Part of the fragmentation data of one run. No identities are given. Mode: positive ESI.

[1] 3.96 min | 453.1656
84.0332;6.6 85.0779;6.6 86.0889;10.2 99.0343;5.5 261.0150;5.9
263.0409;6.4 285.0038;5.7 323.1282;5.9 407.1487;6.8 453.1670;100.0

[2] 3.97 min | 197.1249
100.0660;4.4 118.9990;6.0 137.0352;5.2 141.1325;7.3 149.0029;5.4
150.0827;4.1 154.0663;11.2 169.0668;4.7 192.9980;6.2 197.1261;100.0

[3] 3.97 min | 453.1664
145.9953;9.8 191.0781;8.8 223.9300;9.1 266.1444;10.8 288.0028;9.5
320.7786;9.8 381.1729;10.1 389.1800;9.8 409.1501;10.5 453.1682;100.0

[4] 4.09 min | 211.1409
86.0865;10.1 113.9809;4.5 144.9739;3.6 154.0671;6.1 168.1442;3.6
183.1388;4.5 184.1577;3.6 185.1046;4.0 195.9921;4.8 211.1410;100.0

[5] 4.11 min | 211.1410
75.0519;4.0 86.0865;5.0 98.0479;4.2 128.9813;3.5 143.9668;3.8
154.9406;3.2 183.1420;10.8 193.1038;4.6 205.0415;3.5 211.1411;100.0

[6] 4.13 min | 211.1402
86.0842;10.5 98.0450;6.2 114.0771;6.6 116.0652;6.8 138.1159;10.5
154.0680;8.1 167.9986;7.0 197.0075;8.6 209.0397;6.8 211.1396;100.0

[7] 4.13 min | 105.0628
79.0455;20.8 80.0481;5.3 95.0417;9.2 103.0477;10.4 105.0631;100.0

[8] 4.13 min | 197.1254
109.0691;7.3 110.0668;8.4 120.0701;14.4 139.1068;8.4 150.0561;8.4
154.0690;8.6 169.1296;10.4 172.9489;7.6 193.0112;6.8 197.1235;100.0

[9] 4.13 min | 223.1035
84.0693;11.3 103.0433;21.2 120.0733;100.0 129.0893;9.2 132.0963;8.1
134.9585;10.6 136.0741;8.5 178.0762;9.9 190.1281;8.5 201.0867;11.0

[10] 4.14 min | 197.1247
84.0692;8.4 95.0772;6.6 98.0411;7.1 100.0712;6.6 130.0822;6.9
142.1262;6.6 169.1340;11.3 170.1353;8.4 181.0881;8.4 197.1254;100.0

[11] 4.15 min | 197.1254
83.0776;8.6 85.0613;9.6 98.0503;6.2 113.0665;11.1 127.0366;8.3
140.0469;11.7 151.9715;8.6 169.1269;13.9 172.0906;11.4 197.1275;100.0

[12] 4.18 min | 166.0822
84.9519;20.1 103.0477;12.9 120.0739;100.0 121.0775;18.0 125.0816;8.3
131.0424;6.8 143.9869;9.1 149.0565;11.2 163.0630;6.8 166.0812;29.7

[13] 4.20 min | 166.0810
84.9504;15.6 103.0447;8.6 120.0744;100.0 121.0830;10.7 124.0819;13.3
125.9802;15.1 132.0793;5.6 134.0052;7.2 164.0694;5.8 166.0805;15.8

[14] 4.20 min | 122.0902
79.0468;12.9 95.0416;8.1 103.0481;8.4 105.0218;4.1 105.0636;100.0
106.0653;13.9 110.0020;6.4 122.0901;27.9

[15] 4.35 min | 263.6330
83.0488;8.5 84.0348;100.0 86.0882;35.5 110.0649;49.3 141.0597;11.1
143.1149;9.3 198.9523;8.5 227.1116;60.2 236.1578;8.5 255.1292;14.9

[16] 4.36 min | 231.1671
86.0874;100.0 87.0923;15.3 129.1019;4.9 151.9319;4.2 202.0095;4.7
231.1646;23.7

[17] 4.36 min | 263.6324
84.0362;100.0 85.0201;10.9 86.0889;22.5 110.0654;70.5 130.0432;11.6
211.0461;10.5 227.1093;45.3 228.0903;9.5 246.1240;10.5 255.1192;14.4

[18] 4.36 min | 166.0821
84.9526;17.0 91.0458;4.9 103.0468;14.8 107.0413;12.2 120.0472;5.6
120.0747;100.0 131.0395;11.8 142.0177;5.6 152.0574;6.6 166.0806;49.8

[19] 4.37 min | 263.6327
84.0356;100.0 86.0864;21.4 102.0451;14.3 110.0643;46.4 156.0731;8.0
157.1272;9.9 199.1108;15.6 209.0960;9.5 227.1102;27.4 234.1265;8.0

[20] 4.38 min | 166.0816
103.0489;7.0 104.0534;4.0 120.0740;100.0 121.0782;13.8 139.1166;4.0
143.9919;8.5 149.0572;4.2 166.0835;18.0

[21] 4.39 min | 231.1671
86.0884;100.0 118.0810;5.5 180.0061;4.3 185.1596;6.3 231.1665;10.7

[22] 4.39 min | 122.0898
105.0626;100.0 106.0675;14.2 122.0890;17.4

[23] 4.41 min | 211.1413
80.9342;4.3 84.9505;3.1 86.0932;12.8 87.0963;4.2 146.0087;4.3
165.0756;2.9 175.0934;5.5 183.1479;3.9 184.1501;3.1 211.1398;100.0

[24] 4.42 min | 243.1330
86.0863;9.7 98.0506;14.5 154.0716;9.7 175.9417;8.8 181.0909;8.5
186.1313;8.8 192.8909;9.7 215.0180;12.0 225.1555;18.2 243.1309;100.0

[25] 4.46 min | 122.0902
79.0448;11.0 92.0477;4.4 105.0633;100.0 106.0634;10.0 122.0924;30.2

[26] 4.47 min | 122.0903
105.0396;6.3 105.0632;100.0 106.0662;12.6 122.0897;18.7

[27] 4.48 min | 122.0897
105.0624;100.0 106.0667;12.6 122.0917;29.9

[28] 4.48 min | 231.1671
86.0884;100.0 87.0878;9.6 104.0473;4.8 121.9660;7.6 124.0705;8.8
130.0805;7.2 134.9902;8.4 161.0035;10.8 167.9860;10.0 182.0979;13.9

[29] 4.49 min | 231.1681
84.0364;10.7 86.0890;100.0 98.9622;8.5 111.0672;6.3 156.0861;13.0
165.9606;11.9 170.0614;10.7 208.1223;9.3 225.0510;6.7 231.1693;21.1

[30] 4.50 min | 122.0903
80.9717;5.5 103.0483;14.4 105.0619;100.0 106.0638;6.1 122.0910;24.4

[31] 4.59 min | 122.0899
105.0622;100.0 106.0669;11.6 122.0901;32.5

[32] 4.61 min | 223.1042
106.9362;6.3 120.0474;10.1 120.0739;100.0 121.0721;7.6 122.0526;7.1
163.0693;6.1 191.0209;7.6 201.1288;9.1 214.0461;6.8 223.1039;15.7

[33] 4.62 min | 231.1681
86.0878;100.0 87.0885;7.0 185.1540;4.9 229.0963;4.4 231.1665;22.8

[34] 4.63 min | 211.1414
84.0377;10.5 86.0899;16.1 98.0569;9.9 110.0524;10.8 114.0834;7.0
130.9891;10.8 138.1238;9.4 183.1401;9.4 199.2405;13.5 211.1411;100.0

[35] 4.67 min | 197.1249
98.0582;10.2 124.1048;10.8 129.1000;9.2 141.1331;9.5 151.9735;9.5
153.0572;11.2 158.9906;10.5 171.1455;8.8 176.0668;11.9 197.1243;100.0

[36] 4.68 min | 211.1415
86.0871;13.7 98.0512;11.0 113.0526;4.1 128.0854;5.9 128.9736;6.1
143.1038;5.5 155.0708;4.1 180.0926;3.5 194.1246;3.9 211.1402;100.0

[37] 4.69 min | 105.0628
79.0445;21.3 103.0458;4.7 105.0638;100.0

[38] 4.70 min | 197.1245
77.0284;7.6 84.0723;6.7 99.0582;10.2 124.1064;14.3 141.1308;8.2
168.0068;6.4 170.1328;9.6 173.0947;8.2 177.0741;9.6 197.1239;100.0

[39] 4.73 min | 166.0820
84.9529;14.1 120.0497;10.1 120.0739;100.0 120.9700;10.9 121.0757;10.4
138.9730;8.4 149.0586;8.4 151.0461;8.1 158.0096;8.6 166.0812;52.1

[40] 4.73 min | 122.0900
79.0534;4.3 105.0621;100.0 106.0652;15.6 122.0891;12.4

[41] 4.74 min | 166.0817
79.0450;6.8 84.9514;40.6 102.9644;10.7 103.0416;7.6 107.0450;7.3
120.0732;100.0 125.9846;26.0 137.1011;8.3 143.9917;12.8 166.0802;16.1

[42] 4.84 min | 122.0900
79.0434;5.5 105.0354;4.0 105.0616;100.0 106.0655;13.0 122.0903;27.9

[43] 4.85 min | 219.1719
90.9677;3.9 135.9573;4.5 143.1107;4.7 162.1159;3.5 167.0201;3.9
189.0711;4.0 200.1197;5.0 201.9254;4.7 203.1400;4.5 219.1722;100.0

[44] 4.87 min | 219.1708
95.9708;8.7 119.0788;6.3 125.0290;11.5 149.0072;8.3 173.1320;7.9
175.0689;7.9 176.9496;7.5 190.9627;8.3 210.0885;11.5 219.1705;100.0

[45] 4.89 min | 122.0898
79.0463;6.5 105.0625;100.0 105.1066;4.7 106.0652;10.0 122.0902;38.6

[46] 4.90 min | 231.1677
86.0883;100.0 87.0932;10.8 105.0630;5.6 118.0797;8.3 132.1013;6.3
185.1379;5.2 185.1613;9.0 185.9728;5.1 229.0829;5.8 231.1665;25.9

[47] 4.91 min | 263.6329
84.0350;100.0 85.0392;19.3 86.0902;29.4 110.0634;57.0 111.0677;16.6
138.0650;13.2 156.0671;13.6 192.0207;17.0 199.1107;25.3 227.1096;62.3

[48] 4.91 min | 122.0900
105.0095;4.2 105.0370;4.6 105.0623;100.0 106.0657;10.7 122.0905;14.9

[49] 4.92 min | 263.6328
84.0362;100.0 86.0897;43.1 87.0901;18.6 90.0483;25.1 110.0648;98.3
141.0615;15.2 143.1149;19.4 209.0985;16.6 227.1111;60.8 262.1046;16.3

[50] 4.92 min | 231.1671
86.0876;100.0 87.0933;9.3 132.0895;4.2 133.0661;4.8 154.9407;4.8
171.0542;4.8 188.1373;4.6 211.0944;4.6 213.1151;7.0 231.1657;19.2

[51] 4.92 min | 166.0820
84.9515;23.8 103.0489;5.7 119.0124;4.1 120.0749;100.0 121.0776;10.7
131.0432;5.8 138.1038;4.6 149.0502;5.8 166.0815;31.1

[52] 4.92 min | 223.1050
84.0710;10.5 120.0745;100.0 122.0763;8.5 132.0726;23.5 138.0797;10.9
143.9954;8.1 161.0730;9.7 178.0817;10.5 200.9679;7.7 201.0941;17.4

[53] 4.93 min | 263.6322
84.0365;100.0 86.0890;50.8 90.0445;15.9 110.0622;86.4 143.1123;20.1
144.0429;15.9 169.9974;16.3 209.0923;19.3 210.0967;21.2 227.1105;92.8

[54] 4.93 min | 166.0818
84.9512;22.4 93.0626;4.7 103.0462;10.0 105.0629;4.1 107.0432;8.8
120.0743;100.0 120.9762;4.1 121.0781;8.5 125.0771;5.9

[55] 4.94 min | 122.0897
79.0433;11.3 105.0629;100.0 113.9556;6.1 122.0906;14.9

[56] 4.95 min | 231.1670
86.0877;100.0 231.1671;13.2

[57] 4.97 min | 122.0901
105.0632;100.0 106.0640;10.5 122.0890;48.1

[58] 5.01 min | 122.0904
105.0626;100.0 106.0666;11.4 122.0893;17.2

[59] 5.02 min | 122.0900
88.0135;11.7 103.0438;9.3 105.0613;100.0 106.0657;4.8 122.0883;17.2

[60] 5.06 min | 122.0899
93.0371;4.2 103.0548;4.3 105.0628;100.0 106.0665;15.8 122.0906;43.0

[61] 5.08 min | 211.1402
86.0882;11.2 95.0755;7.1 114.0853;11.7 127.0341;5.8 138.1233;5.4
153.0616;5.8 183.1398;8.8 188.0061;7.8 195.0705;5.8 211.1409;100.0

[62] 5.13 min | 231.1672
86.0890;100.0 149.9363;8.1 168.1350;7.4 182.0879;8.1 203.1758;5.2
213.1562;8.1 229.1593;12.2

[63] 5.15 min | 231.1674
86.0884;100.0 87.0873;18.0 112.0769;8.0 148.0893;9.5 172.9286;14.0
187.0231;15.5 191.1105;9.5 193.1245;20.5 215.1323;10.0 231.1691;29.0

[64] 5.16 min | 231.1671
84.0685;11.2 86.0884;100.0 134.9890;8.8 149.0436;8.8 182.0908;11.2
185.1657;11.7 191.9575;9.2 212.1554;13.3 217.0707;9.6 222.0282;10.0

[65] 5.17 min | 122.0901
105.0624;100.0 106.0608;15.4 122.0921;26.1

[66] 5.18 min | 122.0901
79.0458;18.9 103.0452;4.4 105.0622;100.0 106.0658;5.0 122.0912;29.7

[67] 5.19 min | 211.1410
86.0889;15.9 98.0504;7.0 98.0658;4.9 114.0827;7.1 138.1153;4.5
154.0684;11.0 156.0730;4.2 165.0036;3.7 197.1281;6.3 211.1424;100.0

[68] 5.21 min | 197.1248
98.0530;18.1 114.9636;9.0 116.9760;6.6 124.1068;7.1 127.0824;9.0
139.0703;6.6 156.9597;11.8 169.1345;11.8 174.9885;9.6 197.1257;100.0

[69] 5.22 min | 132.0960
85.8708;5.0 86.0864;100.0 87.0904;7.4 106.0084;6.6 132.0952;57.0

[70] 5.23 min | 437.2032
120.0756;5.5 136.0635;10.6 139.9967;4.8 203.0989;100.0 204.1015;8.9
207.1084;16.2 357.0624;4.6 359.0539;6.1 366.1668;5.3 368.0163;5.8

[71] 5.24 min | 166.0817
84.9519;5.0 120.0743;100.0 121.0776;10.7 166.0804;32.3

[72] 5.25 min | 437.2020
84.0715;13.5 105.0617;10.1 136.0693;16.0 203.0997;100.0 212.1452;11.5
235.1048;23.6 244.1370;9.0 284.0347;9.0 288.8616;11.1 402.9732;12.5

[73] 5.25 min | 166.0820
84.9513;11.8 120.0747;100.0 149.0112;4.4 155.0301;4.8 162.0069;4.1
163.0592;4.8 166.0808;19.0

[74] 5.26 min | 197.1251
133.0666;7.2 133.9582;5.1 146.9886;8.4 152.1068;10.8 153.0586;6.9
173.0587;7.5 180.0938;6.3 181.0927;7.2 192.9513;6.6 197.1242;100.0

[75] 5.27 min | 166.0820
84.9516;11.4 120.0738;100.0 121.0768;9.2 131.0442;8.7 149.0543;5.7
162.0033;4.4 166.0787;23.6

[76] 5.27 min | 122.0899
77.0268;5.2 79.0464;10.4 105.0417;5.2 105.0625;100.0 106.0669;19.3
122.0903;30.1

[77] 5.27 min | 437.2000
121.0601;7.8 136.0705;28.5 151.1133;7.0 203.1005;100.0 204.0989;8.3
207.1062;18.0 251.0906;9.4 331.1060;6.5 350.9545;7.6 394.8532;7.0

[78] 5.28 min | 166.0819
84.9498;11.1 103.0454;4.8 120.0746;100.0 139.1150;4.1 149.0574;4.6
166.0843;22.4

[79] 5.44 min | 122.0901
79.0461;8.6 103.0468;4.0 105.0617;100.0 105.1244;5.3 106.0661;12.1
122.0911;33.6

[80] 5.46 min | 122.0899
103.0449;8.2 105.0625;100.0 106.0657;16.5 122.0860;12.5

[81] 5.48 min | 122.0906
77.0362;7.3 79.0424;10.9 99.0133;4.8 105.0630;100.0 106.0676;4.5
122.0897;26.1

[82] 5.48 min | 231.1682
86.0878;100.0 87.0899;6.3 118.0812;6.6 120.0524;10.4 155.1039;6.0
162.9762;7.2 184.0553;9.7 185.1268;7.2 185.1657;7.2 210.9087;7.6

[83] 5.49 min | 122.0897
103.0483;12.0 105.0636;100.0 106.0653;10.2 122.0905;28.4

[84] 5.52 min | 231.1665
83.0772;9.7 86.0870;100.0 87.0951;6.2 115.9926;5.6 118.0743;6.2
132.0959;9.4 165.1119;7.6 167.9588;8.0 212.1658;9.0

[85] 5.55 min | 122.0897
79.0453;10.4 105.0625;100.0 106.0678;14.1 122.0894;25.9

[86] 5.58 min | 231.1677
84.0653;5.6 86.0876;100.0 87.0928;11.4 118.0810;4.8 132.0996;4.6
184.0877;4.9 184.1478;4.9 185.1611;9.5 192.9090;5.4 231.1663;25.0

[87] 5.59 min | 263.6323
83.0554;9.7 84.0367;100.0 110.0647;33.5 169.0545;16.1 213.9794;12.8
227.1096;47.0 228.1184;15.8 229.0777;11.1 244.1638;12.4 260.1207;11.4

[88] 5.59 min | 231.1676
86.0884;100.0 145.0802;4.9 231.1640;13.8

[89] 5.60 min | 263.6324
84.0352;100.0 86.0878;42.8 99.0465;12.4 110.0636;64.5 133.1017;13.1
169.0552;13.9 182.1116;13.9 210.1049;29.0 227.1129;60.3 228.1086;19.3

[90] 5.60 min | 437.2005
86.0839;7.5 136.0711;27.7 180.0469;6.6 185.0860;7.0 203.0976;100.0
207.1078;19.0 235.1040;9.8 270.1585;6.6 273.1102;8.4 366.1641;10.7

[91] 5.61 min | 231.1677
86.0877;100.0 87.0856;4.6 185.1649;5.2 231.1661;17.1

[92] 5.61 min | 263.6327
84.0359;93.5 85.0399;16.7 109.0859;10.5 110.0632;100.0 166.0553;19.0
178.1292;9.9 209.1556;11.0 223.1656;9.9 227.1138;36.5 251.0706;10.2

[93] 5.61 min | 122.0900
79.0454;5.8 103.0478;5.4 105.0631;100.0 106.0668;11.6 122.0900;28.2

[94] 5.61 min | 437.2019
129.0973;6.9 136.0657;13.5 196.0921;6.2 203.0964;100.0 207.1112;11.2
235.0858;6.4 235.1081;6.2 322.0833;6.0 341.1358;7.1 366.1645;8.4

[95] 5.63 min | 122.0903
79.0440;11.0 103.0462;5.1 105.0624;100.0 122.0891;25.4

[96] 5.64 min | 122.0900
79.0464;5.3 95.0792;4.8 105.0625;100.0 106.0453;4.7 106.0679;10.7
122.0937;21.9

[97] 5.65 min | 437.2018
107.0431;6.1 116.9827;5.9 119.0379;7.6 136.0696;34.1 166.8661;6.3
203.0975;100.0 207.1116;16.0 235.1086;13.0 301.0747;9.1 388.6501;7.4

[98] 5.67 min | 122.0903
79.0465;10.8 105.0626;100.0 122.0898;37.8

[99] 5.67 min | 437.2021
136.0696;9.7 147.1093;6.7 162.0962;6.9 203.0992;100.0 204.1038;14.8
207.1116;15.8 313.8492;6.3 341.3912;6.3 349.0616;6.3 354.0883;8.5

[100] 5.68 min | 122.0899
79.0462;10.6 103.0450;4.2 105.0388;7.0 105.0623;100.0 106.0645;6.2
122.0892;13.0

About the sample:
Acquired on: maXis
This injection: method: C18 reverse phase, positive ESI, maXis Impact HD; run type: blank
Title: HMP cultures full set
